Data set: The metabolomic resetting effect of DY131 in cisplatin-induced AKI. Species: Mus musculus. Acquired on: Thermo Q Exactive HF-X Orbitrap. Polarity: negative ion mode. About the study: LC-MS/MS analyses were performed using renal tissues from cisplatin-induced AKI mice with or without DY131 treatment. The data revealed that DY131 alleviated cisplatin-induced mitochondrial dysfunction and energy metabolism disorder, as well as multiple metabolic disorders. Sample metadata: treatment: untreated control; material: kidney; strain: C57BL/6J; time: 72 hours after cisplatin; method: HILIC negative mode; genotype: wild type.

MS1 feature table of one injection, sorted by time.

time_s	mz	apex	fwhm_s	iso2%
429	196.985	6.9e4	7	-
429	455.097	5.7e4	4	-
429	300.085	5.6e4	3	-
429	125.899	3.8e4	23	-
429	174.040	3.6e4	5	-
429	336.023	2.3e4	4	-
429	150.055	2.3e4	28	-
429	279.035	2.1e4	9	-
430	176.055	1.0e5	4	-
430	187.108	8.8e4	4	-
430	396.114	1.7e4	7	-
430	237.091	1.2e4	22	-
431	229.046	1.2e5	4	-
432	351.056	1.6e5	4	-
432	490.014	4.6e4	4	-
432	158.081	3.4e4	16	-
432	261.109	3.0e4	5	-
432	204.098	2.8e4	4	-
432	167.996	2.0e4	9	-
432	192.066	1.5e4	8	-
432	348.057	1.2e4	7	-
433	299.136	6.8e4	7	-
433	242.006	3.3e4	8	-
433	297.243	2.4e4	9	-
433	280.236	2.2e4	6	-
433	264.108	2.1e4	4	-
433	333.059	2.0e4	7	-
433	160.910	1.8e4	20	-
433	196.053	1.5e4	8	-
434	239.114	2.4e5	4	-
434	154.061	1.7e5	25	-
434	189.051	1.5e5	4	-
434	226.995	1.1e5	7	-
434	259.130	4.6e4	3	-
434	837.089	2.6e4	8	-
434	410.564	1.8e4	4	-
434	207.050	1.6e4	11	-
435	198.016	1.8e5	4	-
435	418.041	1.5e5	7	-
435	172.957	6.3e4	18	-
435	235.953	3.1e4	5	-
435	268.086	3.0e4	5	-
435	382.550	1.8e4	5	-
435	272.054	1.7e4	4	-
436	350.016	2.3e4	4	-
436	186.113	1.3e4	14	-
436	209.045	1.2e4	11	-
437	542.080	1.0e5	5	-
437	243.027	9.6e4	5	-
437	307.071	4.2e4	6	-
437	166.983	3.6e4	30	-
437	563.031	2.6e4	4	-
437	140.034	2.5e4	31	-
438	233.077	6.1e4	5	-
438	239.077	4.3e4	12	-
438	284.125	2.1e4	6	-
438	330.996	1.4e4	5	-
438	247.093	5.1e4	5	-
438	231.941	3.6e4	4	-
438	105.018	3.6e4	31	-
438	173.081	2.6e4	14	-
438	256.022	2.3e4	5	-
438	80.964	1.2e4	7	-
439	274.104	4.8e4	5	-
439	258.038	4.3e4	6	-
439	237.966	2.2e4	4	-
439	227.201	1.3e4	9	-
440	307.114	2.4e5	5	-
440	225.099	1.8e5	4	-
440	158.008	7.5e4	5	-
440	304.114	6.9e4	5	-
440	129.055	6.8e4	29	-
440	327.181	3.4e4	31	-
440	164.034	2.9e4	23	-
440	419.107	2.7e4	5	-
440	286.015	2.6e4	4	-
440	296.054	1.8e4	8	-
440	250.145	1.8e4	10	-
440	396.115	1.7e4	4	-
440	235.181	1.1e4	13	-
441	222.977	2.5e5	5	-
441	210.910	8.7e4	9	-
441	266.939	7.9e4	10	-
441	168.005	7.2e4	6	-
441	321.130	7.1e4	8	-
441	242.936	6.8e4	8	-
441	264.933	6.8e4	6	-
441	257.125	5.5e4	4	-
441	244.959	5.4e4	4	-
441	342.910	5.2e4	7	-
441	447.065	3.5e4	4	-
441	376.926	3.2e4	4	-
441	378.933	1.6e4	4	-
441	212.032	1.0e4	10	-
442	279.566	9.1e4	4	-
442	219.062	4.8e4	4	-
442	202.035	4.0e4	5	-
443	185.056	1.4e5	4	-
443	260.088	8.5e4	8	-
443	227.103	3.2e4	6	-
443	242.078	3.1e4	5	-
444	573.075	1.2e5	4	-
444	260.957	6.3e4	6	-
444	196.894	2.4e4	11	-
445	180.062	7.0e4	7	-
445	82.953	4.5e4	31	-
445	241.217	1.3e4	9	-
446	516.052	1.2e5	7	-
446	498.042	1.0e5	7	-
446	808.118	8.2e4	4	-
446	135.029	6.4e4	22	-
446	191.019	5.6e4	32	-
446	546.062	3.6e4	9	-
446	297.152	2.8e4	15	-
446	314.857	1.6e4	9	-
446	234.871	1.3e4	5	-
447	312.855	4.4e4	8	-
447	497.022	4.2e4	4	-
447	528.052	4.1e4	9	-
447	176.034	3.2e4	18	-
447	430.075	2.9e4	4	-
447	309.856	2.5e4	7	-
447	233.154	2.2e4	9	-
447	242.006	2.2e4	6	-
448	241.022	2.5e5	6	-
448	306.857	2.6e4	9	-
448	162.055	2.1e4	20	-
448	311.856	2.0e4	7	-
449	188.019	8.3e4	4	-
449	483.042	3.2e4	5	-
449	458.048	2.6e4	8	-
449	231.017	2.5e4	4	-
449	210.016	2.1e4	8	-
450	116.070	1.3e5	179	-
450	501.053	1.2e5	4	-
450	557.079	1.1e5	4	-
450	693.117	9.1e4	4	-
450	194.905	6.1e4	9	-
450	288.949	5.1e4	13	-
450	208.001	5.0e4	5	-
450	125.034	2.9e4	58	-
450	310.854	2.7e4	8	-
450	196.001	1.8e4	11	-
451	184.001	1.6e5	5	-
451	231.967	1.1e5	3	-
451	405.072	1.1e5	3	-
452	326.004	2.5e5	4	-
452	274.104	9.2e4	4	-
452	518.068	9.1e4	7	-
452	114.055	5.8e4	30	-
452	86.024	3.7e4	12	-
453	444.022	1.5e5	6	-
453	248.983	7.3e4	16	-
454	287.017	1.7e5	7	-
454	176.916	1.4e5	5	-
454	195.926	1.3e5	3	-
454	79.956	1.1e5	6	-
454	328.940	8.0e4	5	-
454	290.955	7.5e4	7	-
454	85.003	7.3e4	35	-
454	157.122	6.7e4	34	-
454	384.984	6.6e4	6	-
454	135.044	5.5e4	14	-
454	212.962	4.8e4	9	-
454	293.175	4.4e4	8	-
454	159.065	3.2e4	47	-
454	302.533	2.4e5	5	-
454	266.958	2.0e5	6	-
454	168.990	1.2e5	8	-
454	496.072	1.1e5	5	-
454	336.036	5.3e4	5	-
454	411.030	1.9e4	8	-
455	261.001	1.6e5	15	-
455	339.097	2.9e4	8	-
456	760.068	8.7e4	4	-
456	166.050	6.8e4	120	-
457	254.958	1.5e5	6	-
457	370.960	8.6e4	5	-
457	359.050	4.5e4	6	-
457	308.978	4.5e4	8	-
457	382.550	3.6e4	16	-
458	278.967	2.6e5	5	-
458	333.058	2.1e5	3	-
458	338.934	8.3e4	7	-
458	419.541	6.1e4	11	-
458	418.041	3.0e4	8	-
458	164.034	2.4e4	25	-
459	85.028	1.6e5	6	-
460	211.001	1.1e5	6	-
460	401.025	7.1e4	6	-
460	459.031	6.2e4	4	-
460	214.012	6.2e4	5	-
460	368.999	6.0e4	6	-
460	306.989	1.8e4	8	-
460	168.102	1.7e4	7	-
460	622.067	1.3e4	4	-
461	194.021	1.4e5	14	-
461	383.012	5.0e4	3	-
461	553.047	4.8e4	3	-
461	325.183	3.5e4	26	-
